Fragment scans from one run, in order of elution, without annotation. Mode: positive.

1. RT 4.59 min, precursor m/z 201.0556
94.098/13, 107.055/14, 115.075/22, 128.063/25, 144.081/13, 157.055/14, 158.069/49, 158.973/14, 159.074/22, 160.026/18, 169.035/100, 171.079/25, 172.087/20, 176.977/45, 178.041/65, 182.101/15, 185.090/23, 201.056/54

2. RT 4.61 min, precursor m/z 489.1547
161.062/9, 175.038/7, 176.042/5, 203.031/7, 215.110/6, 245.081/100, 246.084/19, 261.188/6, 273.063/5, 349.189/7, 369.199/10, 413.203/7, 427.214/6, 455.154/6, 455.200/10, 471.195/5, 473.221/24, 474.222/9

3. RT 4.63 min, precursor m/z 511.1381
157.068/4, 161.063/3, 243.080/3, 245.078/3, 256.143/2, 267.063/17, 268.067/5, 268.102/5, 285.071/5, 285.114/7, 286.120/6, 293.087/2, 387.168/3, 407.262/3, 411.212/4, 435.696/4, 509.264/5, 511.137/100

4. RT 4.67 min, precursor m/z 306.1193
129.068/15, 134.060/100, 148.083/16, 175.045/22, 213.056/16, 229.053/15, 241.073/14, 245.085/25, 246.088/19, 259.096/40, 260.097/14, 262.015/15, 267.064/50, 283.099/15, 283.121/17, 285.068/20, 291.072/38, 303.096/20

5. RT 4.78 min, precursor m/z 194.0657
133.105/9, 136.047/10, 143.018/13, 152.113/11, 153.038/22, 162.043/42, 164.017/10, 166.043/13, 167.105/15, 170.068/13, 171.050/80, 171.081/10, 175.040/31, 179.056/10, 180.057/100, 181.078/10, 182.153/11, 185.060/15

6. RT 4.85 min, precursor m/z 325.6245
163.058/49, 171.085/51, 189.057/49, 199.059/49, 202.057/51, 239.075/74, 253.083/59, 255.064/59, 266.116/96, 282.091/93, 285.114/100, 286.103/57, 293.081/87, 294.109/75, 305.114/50, 306.139/56, 313.096/72, 320.101/66

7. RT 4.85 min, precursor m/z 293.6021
155.057/14, 164.064/18, 175.038/34, 197.079/18, 203.083/16, 207.059/17, 214.057/14, 222.090/14, 225.104/15, 251.074/24, 252.074/15, 252.148/24, 260.097/14, 261.084/15, 273.091/31, 282.092/100, 288.805/15, 291.099/22

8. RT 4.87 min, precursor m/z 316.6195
149.061/18, 157.104/7, 205.069/5, 214.074/5, 246.088/5, 273.093/5, 282.095/100, 283.095/5, 288.049/14, 291.104/12, 294.106/18, 296.100/4, 303.056/5, 305.109/8

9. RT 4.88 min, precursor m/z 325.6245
111.080/11, 175.145/12, 211.146/10, 239.071/11, 241.042/12, 242.058/11, 247.063/11, 253.095/20, 256.066/11, 282.103/13, 283.105/17, 290.984/11, 294.082/18, 297.113/10, 298.121/11, 303.030/12, 304.094/11, 324.086/100

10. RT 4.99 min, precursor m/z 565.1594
272.093/30, 273.095/7, 294.074/100, 295.075/19, 312.082/5, 346.052/5, 347.061/5, 350.048/5, 364.074/7, 388.893/5

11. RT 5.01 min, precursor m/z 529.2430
120.043/8, 204.102/5, 207.143/3, 221.139/3, 272.058/3, 324.153/3, 331.152/3, 370.104/3, 391.215/3, 400.202/3, 417.117/3, 427.186/3, 427.232/3, 453.711/3, 455.191/3, 526.166/3, 527.154/3, 529.242/100

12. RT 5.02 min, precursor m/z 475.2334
157.103/12, 209.094/9, 229.118/9, 273.183/13, 313.177/10, 337.184/12, 343.188/9, 357.214/11, 371.187/44, 372.186/12, 379.192/9, 415.213/100, 416.218/37, 455.206/12, 457.226/13, 473.145/9, 473.216/18, 475.232/59

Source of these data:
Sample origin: Citrus sinensis
Acquired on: maXis 4G
Preparation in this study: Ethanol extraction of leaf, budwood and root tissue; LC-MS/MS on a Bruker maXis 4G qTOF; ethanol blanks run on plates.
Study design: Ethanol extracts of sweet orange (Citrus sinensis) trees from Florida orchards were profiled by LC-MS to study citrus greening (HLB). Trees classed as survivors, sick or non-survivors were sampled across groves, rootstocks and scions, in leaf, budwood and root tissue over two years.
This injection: material: Roots; genotype: rootstock Swingle; extract: ethanol; disease rating: 3; setting: orchard grove; strain: Hamlin scion
Data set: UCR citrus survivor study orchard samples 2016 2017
